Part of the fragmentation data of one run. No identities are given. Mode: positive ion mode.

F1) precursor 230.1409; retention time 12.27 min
230.142 (100)
148.089 (48)
149.084 (27)
124.091 (23)
189.115 (21)
107.065 (18)
172.089 (14)
190.117 (4)
190.095 (3)
123.095 (2)
131.070 (2)
173.079 (2)
125.092 (2)
189.088 (2)
213.112 (2)
191.108 (2)
108.050 (2)
150.090 (1)

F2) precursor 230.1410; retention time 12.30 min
230.142 (100)
124.090 (42)
148.088 (34)
149.087 (26)
189.115 (24)
107.064 (20)
172.088 (8)
190.118 (6)
108.071 (4)
188.122 (3)
108.054 (3)
125.093 (2)
187.094 (2)
211.084 (2)
150.082 (2)
171.076 (2)
133.070 (2)
190.089 (2)
173.074 (1)
214.130 (1)
132.066 (1)
131.067 (1)

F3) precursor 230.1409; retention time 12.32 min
230.141 (100)
124.091 (32)
148.090 (30)
149.086 (22)
107.066 (21)
189.114 (12)
172.090 (5)
125.093 (4)
108.066 (3)
173.088 (2)
118.972 (2)
190.107 (2)
140.061 (2)
213.116 (2)
159.077 (2)
214.110 (1)
104.053 (1)
228.131 (1)
133.069 (1)
145.084 (1)
150.090 (1)
171.069 (1)
121.076 (1)
131.070 (1)
105.136 (1)
203.129 (1)

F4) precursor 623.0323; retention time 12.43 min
540.005 (100)
623.032 (94)
477.989 (37)
558.018 (32)
475.994 (25)
393.970 (23)
455.987 (21)
413.975 (17)
415.972 (15)
331.954 (14)
541.009 (11)
289.943 (9)
351.959 (9)
457.986 (6)
478.990 (5)
287.947 (5)
353.959 (4)
269.938 (4)
373.961 (4)
291.940 (4)
395.966 (4)
290.929 (4)
329.957 (4)
559.017 (4)
349.965 (3)
292.921 (3)
494.001 (3)
411.982 (3)
333.949 (3)
352.943 (3)

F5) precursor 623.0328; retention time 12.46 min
623.033 (100)
540.006 (91)
477.990 (40)
558.016 (31)
475.992 (22)
455.988 (20)
393.969 (19)
415.971 (13)
413.976 (12)
541.010 (12)
331.954 (9)
351.958 (7)
289.945 (7)
457.983 (6)
353.955 (5)
287.951 (5)
478.984 (4)
291.941 (4)
373.962 (4)

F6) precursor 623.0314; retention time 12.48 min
540.006 (100)
623.032 (95)
477.989 (37)
558.018 (31)
475.993 (23)
393.969 (21)
455.986 (20)
415.971 (14)
413.978 (14)
541.009 (13)
331.953 (12)
351.960 (7)
289.944 (6)
457.984 (6)
269.937 (5)
353.955 (4)
329.957 (4)
373.962 (4)
391.975 (4)
395.964 (4)
333.949 (4)
287.945 (4)

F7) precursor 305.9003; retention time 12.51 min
226.894 (100)
221.912 (21)
215.903 (15)
198.903 (12)
224.903 (12)
254.890 (11)
282.884 (11)
172.866 (10)
180.893 (9)
227.890 (9)
229.895 (7)
249.903 (7)
208.878 (7)
213.889 (7)
237.885 (6)
159.009 (6)
131.977 (6)
135.989 (6)
196.903 (6)
200.873 (6)
227.044 (5)
232.908 (5)
241.880 (5)
170.852 (5)
244.887 (5)
248.092 (5)
276.751 (5)
131.966 (5)
204.885 (5)
288.842 (5)
147.942 (4)
150.981 (4)
258.886 (4)
279.023 (4)
290.855 (4)

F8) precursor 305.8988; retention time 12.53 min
226.894 (100)
172.864 (19)
208.884 (17)
198.899 (14)
254.889 (12)
215.904 (9)
190.876 (8)
236.883 (8)
202.883 (7)
134.986 (6)
253.883 (6)
95.054 (6)
266.859 (6)
132.975 (6)
199.029 (6)
294.862 (6)
180.893 (5)
150.989 (5)
177.984 (5)
220.914 (5)
221.909 (5)
166.897 (5)
274.273 (5)
226.060 (5)
156.876 (5)
170.870 (5)
97.974 (5)
237.884 (5)
200.867 (4)
211.856 (4)
228.962 (4)
284.924 (4)
133.982 (4)
212.916 (4)
185.892 (4)
231.900 (4)

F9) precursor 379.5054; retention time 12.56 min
133.972 (100)
115.963 (54)
131.979 (28)
373.961 (21)
151.982 (20)
177.979 (14)
338.983 (13)
149.987 (13)
351.962 (12)
314.849 (12)
375.963 (11)
226.895 (11)
282.883 (9)
290.929 (9)
331.963 (9)
371.978 (9)
132.978 (8)
332.941 (8)
307.967 (8)
355.198 (8)
335.910 (8)
258.868 (8)
145.022 (7)
277.962 (7)
162.013 (7)
248.974 (7)
374.025 (7)
226.915 (7)
279.834 (7)
152.982 (7)
188.006 (7)
336.866 (7)

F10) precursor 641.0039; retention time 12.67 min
602.026 (100)
603.019 (19)
582.017 (15)
622.025 (14)
540.001 (11)
561.768 (10)
525.820 (10)
465.240 (10)
250.949 (9)
461.239 (9)
562.003 (9)
151.963 (9)
473.714 (9)
458.009 (9)
531.644 (9)
546.275 (9)
193.913 (8)
454.861 (8)
532.718 (8)
520.989 (8)
573.174 (8)
251.926 (8)
487.788 (8)
529.211 (8)
456.004 (7)
505.716 (7)
576.789 (7)
302.836 (7)
435.983 (7)

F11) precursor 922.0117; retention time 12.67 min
922.006 (100)
622.020 (20)
705.984 (10)
376.872 (7)
776.185 (6)
230.893 (5)
331.934 (5)
790.019 (5)
526.740 (5)
623.025 (5)
278.901 (5)
655.280 (5)
531.733 (4)
602.019 (4)
265.908 (4)
246.851 (4)
177.980 (4)

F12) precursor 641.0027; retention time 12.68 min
602.025 (100)
622.026 (36)
603.023 (35)
546.523 (14)
584.872 (13)
518.729 (12)
496.774 (12)
519.763 (12)
266.901 (11)
338.192 (11)
399.740 (11)
284.912 (11)
465.688 (10)
636.672 (10)
250.936 (10)
430.865 (10)
536.709 (10)
201.990 (10)
392.912 (10)
601.954 (10)
184.068 (10)
564.357 (10)
637.959 (10)

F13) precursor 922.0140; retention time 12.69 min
922.012 (100)
622.029 (21)
266.912 (9)
602.015 (8)
705.980 (8)
520.326 (6)
857.474 (6)
843.769 (5)
238.921 (5)
280.881 (5)
338.207 (5)
661.710 (5)
725.005 (5)
192.116 (4)
248.908 (4)
565.942 (4)
691.814 (4)
260.887 (4)
541.005 (4)
710.955 (4)
282.932 (4)
344.875 (4)
516.870 (4)
744.730 (4)
192.906 (4)
294.908 (4)
423.232 (4)
765.218 (4)
215.925 (4)

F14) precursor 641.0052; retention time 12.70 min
602.024 (100)
622.037 (26)
518.000 (15)
250.930 (13)
582.026 (12)
159.116 (11)
538.002 (11)
445.172 (11)
603.003 (11)
463.866 (10)
227.933 (10)
540.003 (10)
296.915 (9)
123.118 (8)
254.930 (8)
322.813 (8)
637.959 (8)
533.436 (8)
251.908 (8)
452.820 (7)
549.766 (7)
557.590 (7)
520.010 (7)
449.329 (7)
590.120 (7)
390.261 (7)
604.036 (7)

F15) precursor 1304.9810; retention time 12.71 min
701.963 (100)
703.962 (40)
622.030 (34)
1304.999 (20)
683.964 (13)
705.991 (11)
713.964 (10)
704.960 (9)
623.019 (8)
702.973 (8)
1171.084 (7)
685.950 (6)
344.922 (6)
895.257 (6)
945.717 (6)
703.798 (6)
683.859 (5)
1268.260 (5)
266.920 (5)
306.979 (5)
1180.750 (5)
706.996 (5)
1122.900 (5)
713.931 (5)
798.683 (5)
1143.530 (5)
693.978 (5)
598.768 (5)
890.659 (4)
712.958 (4)
846.095 (4)

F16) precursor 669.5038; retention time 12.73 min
622.026 (100)
602.020 (24)
623.021 (18)
641.023 (10)
540.005 (8)
359.023 (7)
562.068 (5)
586.362 (4)
621.878 (4)
443.130 (4)
621.909 (4)
640.975 (4)
234.932 (4)
361.023 (4)
393.957 (4)
250.954 (3)
603.014 (3)
260.876 (3)
282.922 (3)
653.879 (3)
582.027 (3)
561.991 (3)
474.784 (3)
628.964 (3)
650.477 (3)

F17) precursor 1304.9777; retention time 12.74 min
701.966 (100)
703.966 (45)
622.033 (37)
1304.988 (23)
702.958 (21)
704.965 (11)
711.947 (7)
974.498 (7)
683.957 (7)
908.512 (6)
1152.182 (6)
703.879 (6)
857.351 (6)
701.833 (5)
289.928 (5)
684.947 (5)
724.982 (5)
623.033 (5)
939.157 (5)
644.011 (5)
802.186 (5)
220.878 (5)

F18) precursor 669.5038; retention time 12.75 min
622.029 (100)
623.035 (20)
602.020 (14)
641.003 (8)
540.011 (4)
582.004 (4)
149.046 (3)
544.008 (3)

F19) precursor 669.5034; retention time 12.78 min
622.030 (100)
602.024 (37)
623.034 (14)
540.008 (12)
641.002 (7)
506.396 (6)
582.014 (6)
638.988 (5)
463.839 (5)
620.824 (5)
526.323 (5)
520.610 (4)
282.877 (4)
320.993 (4)
552.383 (4)
658.855 (4)
392.955 (4)
285.013 (4)
402.724 (4)
415.994 (4)
355.823 (4)
535.709 (4)
538.197 (4)
302.978 (4)
320.903 (4)
648.979 (4)
501.724 (4)
654.702 (3)

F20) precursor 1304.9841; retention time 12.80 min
701.956 (100)
703.958 (55)
622.036 (33)
1304.987 (18)
683.965 (17)
704.964 (11)
702.958 (9)
1132.589 (9)
713.962 (8)
685.950 (7)
294.914 (6)
266.904 (5)
621.921 (5)
726.965 (5)
1160.100 (4)
705.984 (4)
1064.345 (4)
766.398 (4)
729.927 (4)

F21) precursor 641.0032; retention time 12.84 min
602.022 (100)
622.030 (18)
603.020 (15)
641.012 (10)
623.037 (10)
540.004 (9)
455.988 (9)
581.997 (8)
373.956 (8)
621.948 (5)
407.137 (5)
590.398 (5)
356.961 (5)
514.778 (5)
294.856 (4)
536.361 (4)

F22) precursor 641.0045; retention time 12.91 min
602.022 (100)
641.002 (21)
603.038 (15)
582.008 (9)
540.015 (7)
498.997 (7)
623.018 (7)
455.991 (6)
481.383 (6)
243.054 (5)
368.941 (5)
267.018 (5)
558.813 (5)
520.980 (5)
183.958 (4)

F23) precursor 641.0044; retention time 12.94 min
602.025 (100)
641.002 (13)
603.028 (11)
517.996 (6)
455.990 (5)
519.997 (4)
250.937 (3)
540.007 (3)
537.655 (3)
637.968 (3)
601.917 (3)

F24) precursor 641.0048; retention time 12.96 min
602.026 (100)
603.025 (23)
641.001 (21)
582.020 (11)
537.992 (9)
622.046 (7)
538.028 (6)
375.956 (6)
601.940 (6)
520.015 (5)
515.178 (5)
523.683 (5)
332.927 (5)
424.859 (5)
562.013 (5)
477.977 (4)
502.807 (4)

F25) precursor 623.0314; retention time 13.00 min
540.005 (100)
623.031 (90)
477.987 (38)
558.015 (32)
475.993 (23)
393.970 (23)
455.985 (20)
415.972 (15)
413.976 (14)
331.952 (12)
541.007 (11)
351.958 (8)
289.944 (8)
457.982 (7)
373.964 (5)
287.947 (5)
395.964 (5)
291.938 (4)
353.954 (4)
478.982 (4)
559.018 (4)
329.960 (4)
269.937 (4)
290.928 (4)

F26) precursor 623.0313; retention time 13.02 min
540.005 (100)
623.032 (95)
477.989 (38)
558.016 (34)
475.992 (23)
393.970 (23)
455.986 (20)
415.971 (16)
413.976 (15)
541.010 (13)
331.953 (12)
351.958 (8)
289.943 (7)
457.984 (5)
287.948 (5)
329.957 (5)
333.948 (5)
290.927 (4)
559.017 (4)
353.953 (4)
373.963 (4)
478.986 (4)
311.947 (4)
391.975 (4)
269.937 (4)
395.964 (4)

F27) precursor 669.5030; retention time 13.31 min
622.031 (100)
602.016 (15)
540.003 (13)
623.032 (12)
582.010 (11)
269.938 (8)
601.971 (7)
393.976 (7)
289.983 (7)
617.831 (6)
370.930 (6)
558.052 (6)
463.846 (6)
478.001 (5)
640.994 (5)
519.984 (5)
649.533 (5)
523.019 (5)
639.943 (5)
372.945 (5)
415.977 (5)
659.981 (5)
311.956 (4)
558.005 (4)

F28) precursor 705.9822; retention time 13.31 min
644.013 (100)
705.983 (31)
602.017 (20)
622.024 (12)
645.034 (10)
644.975 (10)
582.015 (9)
601.949 (7)
685.969 (7)
145.026 (6)
539.988 (6)
604.009 (5)

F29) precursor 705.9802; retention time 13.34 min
644.013 (100)
602.018 (63)
705.987 (47)
645.023 (9)
677.979 (9)
646.049 (8)
595.975 (7)
538.004 (7)
685.967 (7)
511.940 (7)
603.019 (6)
562.010 (6)
464.747 (6)
599.961 (6)
467.937 (6)
648.966 (6)
351.977 (5)
553.972 (5)
393.968 (5)

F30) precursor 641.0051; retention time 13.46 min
602.019 (100)
641.003 (23)
603.028 (16)
582.011 (12)
542.010 (12)
455.991 (11)
622.024 (9)
391.973 (8)
519.965 (7)
534.904 (7)
619.971 (7)
209.032 (6)
181.158 (6)
623.024 (6)

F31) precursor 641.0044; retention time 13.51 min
602.020 (100)
641.008 (23)
603.002 (10)
622.020 (9)
603.053 (8)
392.963 (6)
637.981 (6)
428.793 (6)
411.873 (6)
561.997 (5)
517.980 (5)
393.976 (5)
359.174 (5)
287.940 (5)
453.977 (5)
276.827 (5)
582.005 (5)
280.977 (4)

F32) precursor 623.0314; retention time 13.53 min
540.006 (100)
623.033 (94)
477.989 (41)
558.018 (33)
475.992 (25)
393.969 (23)
455.988 (20)
413.977 (15)
415.971 (15)
331.953 (14)
541.008 (11)
351.959 (8)
289.943 (7)
457.983 (6)
287.948 (6)
269.939 (5)
353.955 (4)
395.966 (4)
333.949 (4)
290.927 (4)
311.945 (4)
559.019 (4)
373.964 (4)
291.941 (4)
329.958 (4)

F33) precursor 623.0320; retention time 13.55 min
623.031 (100)
540.005 (99)
477.989 (36)
558.016 (35)
475.994 (23)
393.970 (22)
455.986 (22)
413.977 (16)
415.970 (14)
541.007 (12)
331.952 (12)
351.959 (9)
289.944 (7)
457.982 (6)
287.948 (6)
478.987 (5)
353.951 (5)
329.958 (5)
395.969 (4)
373.963 (4)
559.017 (4)
290.925 (4)
291.939 (4)
333.949 (4)
309.953 (4)
311.946 (4)
269.940 (4)

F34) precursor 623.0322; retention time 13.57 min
540.004 (100)
623.031 (91)
477.987 (38)
558.015 (30)
475.991 (23)
393.969 (22)
455.985 (21)
415.972 (15)
413.974 (14)
541.006 (14)
331.951 (12)
351.958 (9)
289.942 (8)
457.982 (6)
395.965 (6)
478.988 (5)
353.955 (5)
269.937 (4)
373.963 (4)
291.938 (4)
287.946 (4)
333.947 (4)
416.960 (4)
329.956 (4)
352.944 (4)
290.925 (3)

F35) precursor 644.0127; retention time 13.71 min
644.014 (100)
602.030 (51)
518.006 (13)
415.978 (11)
582.014 (11)
166.036 (8)
538.026 (7)
248.910 (7)
541.999 (7)
603.001 (7)
239.933 (6)
604.023 (6)
271.938 (6)
177.985 (6)
503.009 (6)
166.008 (6)
478.008 (6)
375.241 (6)
442.810 (6)
522.007 (5)
637.973 (5)
341.906 (5)
562.024 (5)
599.946 (5)

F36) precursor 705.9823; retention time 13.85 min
644.016 (100)
705.989 (43)
602.023 (41)
645.020 (21)
582.009 (17)
658.003 (8)
603.015 (7)
622.034 (7)
685.973 (7)
123.998 (6)
245.989 (6)
327.003 (6)
286.997 (6)
327.938 (5)
509.935 (5)
207.021 (5)
474.847 (5)
677.988 (5)
588.719 (5)

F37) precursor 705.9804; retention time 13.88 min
644.006 (100)
705.987 (53)
602.014 (29)
645.001 (20)
435.991 (10)
603.029 (10)
352.947 (8)
249.081 (7)
437.151 (7)
617.981 (7)
582.024 (7)
192.029 (6)
401.386 (6)
229.165 (6)
393.964 (6)
472.784 (6)
622.016 (6)
647.003 (6)
182.972 (6)

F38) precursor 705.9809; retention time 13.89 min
644.015 (100)
602.013 (54)
705.981 (27)
582.003 (11)
645.014 (7)
603.021 (7)
622.018 (7)
189.003 (6)
263.940 (6)
495.983 (6)
690.004 (6)
533.935 (6)
518.007 (5)
455.979 (5)
677.986 (5)
467.930 (5)
333.001 (5)
442.795 (5)
685.963 (5)

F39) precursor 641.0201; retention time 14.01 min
602.033 (100)
603.034 (13)
641.020 (13)
518.009 (9)
478.005 (8)
582.013 (7)
220.891 (6)
291.091 (6)
540.021 (6)
582.056 (6)
383.149 (6)
480.005 (6)
562.023 (5)
331.008 (5)
227.996 (5)

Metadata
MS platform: impact
Study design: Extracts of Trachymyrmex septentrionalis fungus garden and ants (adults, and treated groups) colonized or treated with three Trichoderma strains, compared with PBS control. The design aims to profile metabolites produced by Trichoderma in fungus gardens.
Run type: blank
Title: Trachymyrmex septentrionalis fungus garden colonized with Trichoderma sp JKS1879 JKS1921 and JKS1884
